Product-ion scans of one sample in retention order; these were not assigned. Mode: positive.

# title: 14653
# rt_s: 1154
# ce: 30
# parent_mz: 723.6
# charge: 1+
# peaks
58.2[256]
63.0[255]
63.0[266]
65.4[274]
68.2[292]
71.1[285]
71.9[265]
72.0[273]
84.6[254]
88.6[269]
134.9[275]
223.0[1000]
307.7[312]
554.4[353]

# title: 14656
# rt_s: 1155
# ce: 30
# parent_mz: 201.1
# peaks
60.1[921]
65.3[906]
67.2[809]
84.4[1000]
88.5[805]
102.1[827]
112.0[757]
122.9[783]
125.2[863]
126.7[974]
134.4[854]
151.3[797]
177.5[847]
189.1[905]

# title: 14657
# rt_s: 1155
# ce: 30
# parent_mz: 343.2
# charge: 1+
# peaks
51.7[275]
52.9[282]
53.2[275]
63.4[272]
65.9[277]
105.0[279]
108.4[304]
112.1[286]
112.7[284]
145.4[290]
196.5[288]
222.7[578]
222.7[1000]
301.5[362]

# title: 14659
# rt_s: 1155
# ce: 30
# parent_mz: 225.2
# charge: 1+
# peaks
58.3[976]
62.9[836]
65.4[866]
65.5[884]
68.1[822]
68.1[994]
69.9[847]
71.0[864]
71.1[826]
77.3[863]
77.3[1000]
88.0[999]
119.5[959]
144.9[835]

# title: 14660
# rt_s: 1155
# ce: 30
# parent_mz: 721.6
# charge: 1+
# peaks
60.4[309]
60.9[309]
68.1[310]
68.1[309]
71.0[328]
73.8[360]
97.6[345]
102.1[354]
135.6[354]
219.3[336]
235.3[345]
279.0[373]
301.5[1000]
606.3[379]

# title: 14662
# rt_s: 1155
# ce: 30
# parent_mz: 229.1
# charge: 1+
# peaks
62.8[408]
62.8[389]
65.4[391]
68.1[410]
68.1[551]
71.8[404]
74.0[413]
78.6[406]
80.0[425]
93.0[406]
93.6[441]
120.0[413]
136.8[400]
225.3[1000]

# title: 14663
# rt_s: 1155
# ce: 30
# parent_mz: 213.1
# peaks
60.9[978]
60.9[935]
67.6[924]
68.6[905]
78.9[702]
85.3[978]
99.3[857]
103.3[872]
108.6[897]
121.2[1000]
153.0[823]
167.3[852]
201.7[939]

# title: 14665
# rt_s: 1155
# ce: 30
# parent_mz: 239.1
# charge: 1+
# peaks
50.7[292]
56.9[287]
65.2[322]
65.3[326]
67.3[285]
70.7[344]
88.5[334]
91.1[292]
126.8[345]
148.2[342]
165.7[340]
173.9[374]
222.6[1000]
222.6[482]

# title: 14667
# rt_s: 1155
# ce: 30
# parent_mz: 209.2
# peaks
50.1[659]
52.6[665]
60.6[624]
62.7[753]
65.1[643]
70.7[1000]
81.5[724]
89.8[848]
92.4[782]
96.7[731]
160.1[722]
160.2[731]
168.6[707]
183.3[887]

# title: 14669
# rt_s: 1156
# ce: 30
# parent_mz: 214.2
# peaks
53.8[695]
56.4[600]
63.2[733]
63.2[736]
63.2[1000]
68.5[918]
77.7[668]
99.9[699]
116.4[755]
119.1[829]

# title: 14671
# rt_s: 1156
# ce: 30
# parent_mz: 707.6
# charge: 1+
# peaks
62.8[292]
70.9[325]
79.1[284]
140.0[277]
145.5[283]
154.6[284]
170.2[300]
176.9[297]
222.7[1000]
222.8[626]
301.5[535]
433.3[334]
460.3[294]
641.9[314]

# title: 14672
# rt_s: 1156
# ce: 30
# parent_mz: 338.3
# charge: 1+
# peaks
58.1[149]
61.1[156]
62.9[160]
63.1[151]
74.0[158]
74.1[167]
77.3[155]
80.2[164]
89.4[164]
109.3[149]
148.6[152]
220.9[1000]
220.9[299]
301.5[437]

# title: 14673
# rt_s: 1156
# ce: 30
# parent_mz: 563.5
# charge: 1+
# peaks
62.9[563]
65.3[503]
65.3[522]
65.4[475]
68.0[832]
77.3[564]
86.3[494]
87.4[526]
87.4[500]
103.1[485]
125.0[545]
126.0[493]
129.0[516]
225.3[1000]

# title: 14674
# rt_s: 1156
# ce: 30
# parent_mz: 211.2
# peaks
59.9[796]
63.2[775]
65.4[954]
68.0[950]
68.0[949]
73.9[1000]
78.6[798]
80.3[967]
122.6[983]
137.6[799]
138.9[840]
154.3[854]
159.6[889]
173.9[818]

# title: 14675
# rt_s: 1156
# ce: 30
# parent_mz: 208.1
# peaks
53.2[1000]
55.1[790]
55.9[755]
61.0[846]
63.4[925]
65.9[955]
68.7[800]
70.6[787]
71.5[747]
77.8[924]
114.3[838]
158.2[925]
165.8[769]

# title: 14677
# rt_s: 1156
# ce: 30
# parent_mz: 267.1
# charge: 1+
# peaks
65.4[717]
65.5[713]
68.0[757]
110.4[719]
132.4[787]
142.1[771]
158.5[794]
190.2[803]
190.3[713]
212.6[704]
213.5[731]
224.4[919]
224.4[1000]
242.2[933]

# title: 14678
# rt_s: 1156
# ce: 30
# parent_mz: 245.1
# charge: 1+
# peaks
65.3[316]
68.1[350]
68.1[402]
68.1[469]
70.8[315]
71.0[421]
73.9[363]
97.2[334]
117.7[341]
169.7[357]
224.9[1000]
234.1[354]

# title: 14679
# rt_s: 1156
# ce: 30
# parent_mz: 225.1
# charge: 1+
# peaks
54.4[771]
58.2[788]
60.4[688]
60.4[879]
62.8[763]
70.9[877]
89.2[854]
93.6[708]
94.5[798]
99.3[741]
102.1[747]
110.1[758]
180.0[911]
193.0[1000]

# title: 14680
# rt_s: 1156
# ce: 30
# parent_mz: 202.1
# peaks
54.3[776]
57.8[721]
59.7[739]
66.2[783]
66.4[746]
70.9[934]
77.1[815]
77.1[900]
80.3[854]
84.7[826]
99.2[742]
123.7[823]
130.6[1000]

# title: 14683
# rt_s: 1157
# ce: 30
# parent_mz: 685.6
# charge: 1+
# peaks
50.8[300]
61.2[293]
63.0[284]
68.1[298]
68.2[270]
68.2[289]
71.1[271]
74.0[292]
107.6[404]
124.6[278]
198.3[271]
222.9[1000]
301.5[432]
347.1[266]

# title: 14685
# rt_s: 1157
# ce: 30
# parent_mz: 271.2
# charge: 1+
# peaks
65.4[489]
65.4[488]
68.1[563]
68.3[561]
70.9[543]
77.2[450]
79.9[477]
113.0[486]
133.6[520]
184.8[491]
187.5[535]
223.3[929]
223.3[1000]
244.4[488]

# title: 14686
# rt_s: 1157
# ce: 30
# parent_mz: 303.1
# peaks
61.5[139]
65.3[137]
68.1[143]
68.2[146]
77.6[144]
80.3[141]
84.5[160]
90.2[136]
131.0[145]
146.2[146]
167.1[171]
221.1[1000]
227.2[143]
301.5[218]

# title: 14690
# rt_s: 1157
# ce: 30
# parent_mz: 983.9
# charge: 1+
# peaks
68.2[346]
68.2[369]
78.1[279]
91.0[347]
126.5[261]
136.9[293]
180.8[268]
202.8[263]
221.9[1000]
301.5[396]
452.3[269]
512.8[266]
845.9[307]
912.3[270]

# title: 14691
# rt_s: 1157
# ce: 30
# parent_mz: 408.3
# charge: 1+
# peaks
65.6[124]
68.2[112]
92.8[116]
104.6[109]
124.7[114]
139.2[116]
168.3[114]
191.2[118]
220.7[1000]
221.4[120]
225.8[119]
228.6[108]
245.1[117]
261.7[114]

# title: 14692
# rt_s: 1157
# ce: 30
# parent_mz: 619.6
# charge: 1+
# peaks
63.4[295]
68.1[309]
88.4[354]
97.3[309]
97.5[290]
108.4[293]
198.4[295]
208.8[296]
224.1[1000]
238.3[314]
339.9[395]
400.6[287]
461.6[347]
585.9[316]

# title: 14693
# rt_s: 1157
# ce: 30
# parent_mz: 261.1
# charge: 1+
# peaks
61.1[499]
63.4[594]
68.7[496]
71.6[491]
71.9[489]
81.4[524]
81.7[461]
94.6[481]
94.6[533]
123.5[474]
136.9[459]
141.0[520]
182.4[464]
224.0[1000]

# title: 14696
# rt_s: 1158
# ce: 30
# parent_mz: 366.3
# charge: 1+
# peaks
57.3[456]
65.4[437]
65.4[477]
66.1[461]
68.1[443]
71.0[451]
77.3[509]
83.8[410]
89.4[446]
106.1[446]
148.2[413]
182.1[486]
192.6[452]
225.2[1000]

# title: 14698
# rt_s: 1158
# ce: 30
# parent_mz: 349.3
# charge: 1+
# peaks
62.7[688]
62.8[714]
68.0[1000]
74.0[729]
80.6[809]
92.1[703]
93.3[696]
120.3[681]
157.6[903]
200.2[676]
224.9[923]
224.9[846]
265.6[705]
347.3[713]

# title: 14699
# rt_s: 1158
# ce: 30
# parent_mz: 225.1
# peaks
60.9[670]
68.1[757]
68.7[722]
70.1[631]
71.5[781]
74.7[674]
77.8[852]
91.0[707]
93.3[800]
136.5[684]
187.9[678]
195.8[761]
223.3[729]
224.9[1000]

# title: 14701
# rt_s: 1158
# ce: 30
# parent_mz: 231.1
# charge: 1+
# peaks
50.3[456]
65.4[637]
65.5[482]
71.3[478]
81.0[488]
93.0[457]
121.5[424]
122.0[482]
154.5[521]
174.6[483]
210.6[510]
218.9[479]
220.2[503]
225.3[1000]

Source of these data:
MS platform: Thermo Q Exactive HF-X Orbitrap
Preparation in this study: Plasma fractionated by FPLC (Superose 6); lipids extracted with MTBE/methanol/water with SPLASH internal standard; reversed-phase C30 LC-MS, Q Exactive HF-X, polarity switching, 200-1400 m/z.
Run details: run type: pooled QC; method: reversed phase C30, polarity switching; material: Blood (plasma); chromatography: Reversed phase; Thermo Accucore C30 (150 x 2.1 mm, 2.6 µm); sample source: Plasma VLDL Fraction
Data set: Lipidomics characterization from plasma VLDL fractions isolated from human PNPLA3 wild type and human PNPLA3(I148M) knock in mice.
